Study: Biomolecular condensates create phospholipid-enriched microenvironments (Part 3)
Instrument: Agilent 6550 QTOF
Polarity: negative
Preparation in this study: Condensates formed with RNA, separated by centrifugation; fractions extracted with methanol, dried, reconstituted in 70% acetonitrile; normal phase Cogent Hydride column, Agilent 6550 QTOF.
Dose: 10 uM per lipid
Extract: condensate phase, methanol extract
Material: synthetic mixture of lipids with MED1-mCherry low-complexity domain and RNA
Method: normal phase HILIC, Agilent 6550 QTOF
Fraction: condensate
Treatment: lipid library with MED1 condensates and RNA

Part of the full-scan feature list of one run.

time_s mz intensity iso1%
652 291.087 2.5e7 -
656 329.031 4.0e5 11
657 233.078 4.8e5 11
657 215.068 4.4e5 -
657 855.206 6.5e4 -
659 122.970 2.3e6 -
659 123.969 1.2e5 -
659 124.967 7.6e4 -
659 176.949 6.1e4 -
660 240.908 8.8e4 -
660 320.881 8.3e4 -
662 98.972 1.6e5 -
662 100.968 8.1e4 -
663 180.941 2.3e5 -
667 160.062 1.5e5 -
667 178.945 6.7e4 -
669 286.911 8.7e4 -
670 284.915 1.8e5 -
671 238.912 5.8e4 -
674 282.919 5.7e4 -
678 442.221 1.6e5 21
678 144.976 8.8e4 -
686 415.063 6.8e4 -
687 142.979 6.0e4 -
688 204.942 8.1e4 -
697 216.962 6.2e4 -
702 202.946 2.8e5 -
702 248.973 2.0e5 -
704 201.949 6.4e4 -
706 428.169 3.8e5 18
706 952.329 7.3e4 42
707 389.050 6.5e4 -
719 255.233 5.7e4 -
723 157.062 8.9e4 -
724 175.073 2.6e5 -
734 391.009 1.3e5 -
758 292.156 2.2e5 -
790 351.050 1.7e5 18
793 292.156 2.3e5 -
793 369.060 1.3e5 -
811 292.156 2.3e5 -
827 292.156 2.3e5 -
842 292.156 2.4e5 -
869 292.156 2.4e5 -
889 316.116 9.0e4 -
894 292.156 2.4e5 -
932 289.277 5.7e4 -
941 473.034 6.3e4 -
950 292.156 2.5e5 -
962 315.042 3.2e5 -
962 389.050 8.0e4 -
963 194.906 7.7e4 -
967 289.277 5.9e4 -
982 289.283 5.9e4 -
1004 336.899 6.8e4 -
1008 273.073 1.0e5 -
1008 262.069 6.2e4 -
1021 305.100 6.7e6 11
1024 307.104 1.4e5 -
1026 290.100 1.9e5 -
1032 319.115 1.6e5 14
1033 342.000 2.7e5 13
1034 343.995 4.9e6 12
1036 171.067 2.4e5 9
1040 208.935 5.6e4 -
1041 483.136 8.9e4 30
1043 117.019 2.2e5 5
1043 61.988 7.2e4 -
1073 239.129 6.4e4 17
1082 142.020 2.5e5 -
1083 335.047 1.6e5 13
1084 387.026 1.7e5 13
1085 357.029 9.1e4 -
1086 305.023 3.9e5 -
1087 223.020 5.1e5 7
1088 469.028 5.7e4 -
1089 141.017 6.1e6 -
1131 169.017 9.8e4 -
1131 61.988 6.8e4 -
1132 117.019 2.4e5 -
1133 200.989 9.3e4 -
1135 186.974 4.0e5 -
1136 172.958 5.3e5 -
1136 483.136 1.2e5 -
1136 154.949 1.0e5 -
1136 208.935 6.5e4 -
1136 173.958 5.7e4 -
1140 155.002 3.6e5 -
1140 171.067 2.9e5 -
1140 108.996 2.1e5 -
1141 94.981 2.5e5 -
1147 327.081 7.3e4 -
1148 315.042 3.9e5 12
1148 319.115 2.4e5 -
1152 313.065 2.9e5 12
1163 123.044 5.8e4 -
1168 145.039 2.9e5 -
1171 262.068 5.9e4 -
1175 194.906 6.6e4 -
1206 292.087 3.1e6 -
1228 291.086 2.1e7 -
1228 293.089 5.3e5 -
1234 247.094 7.3e4 -
1290 292.155 1.3e5 -
1312 342.000 9.7e4 -
1316 343.996 1.6e6 13
1360 292.892 1.1e5 -
1371 439.876 6.7e4 -
1372 336.899 3.8e5 23
1372 258.921 2.4e5 -
1372 349.918 1.0e5 -
1373 588.854 9.6e4 -
1374 302.929 7.0e4 -
1376 350.914 4.1e5 26
1376 484.880 2.5e5 36
1376 272.937 1.6e5 -
1376 440.873 1.4e5 -
1376 335.902 9.3e4 -
1376 364.930 9.2e4 -
1376 338.897 6.5e4 -
1377 380.906 4.2e5 28
1377 498.895 6.0e4 -
1378 232.925 2.6e5 -
1378 394.921 1.8e5 28
1378 393.925 8.5e4 -
1378 257.925 6.0e4 -
1378 276.932 5.7e4 -
1379 379.909 2.0e5 -
1379 483.883 1.6e5 -
1379 246.940 1.2e5 -
1379 310.902 8.3e4 -
1379 587.856 7.8e4 -
1396 487.050 7.4e4 27
1404 340.000 6.1e4 -
1412 273.073 1.5e5 -
1417 305.100 1.6e7 -
1418 307.104 3.8e5 -
1418 290.100 2.7e5 -
1424 306.103 2.1e6 -
1427 611.205 9.4e4 26
1461 138.988 6.9e4 -
1474 292.088 1.4e6 19
1478 291.085 1.3e7 -
1503 153.004 7.2e4 -
1533 141.017 5.4e5 5
1537 117.019 1.7e5 6
1538 218.032 1.9e5 -
1538 219.028 1.7e5 -
1538 262.038 7.9e4 -
1541 217.035 8.6e4 -
1553 156.992 2.4e6 4
1553 253.145 2.2e5 16
1553 352.945 1.2e5 9
1553 254.968 7.9e4 -
1553 450.921 7.1e4 -
1554 329.039 2.2e5 13
1554 343.054 1.3e5 -
1554 366.995 9.1e4 14
1554 381.011 5.8e4 13
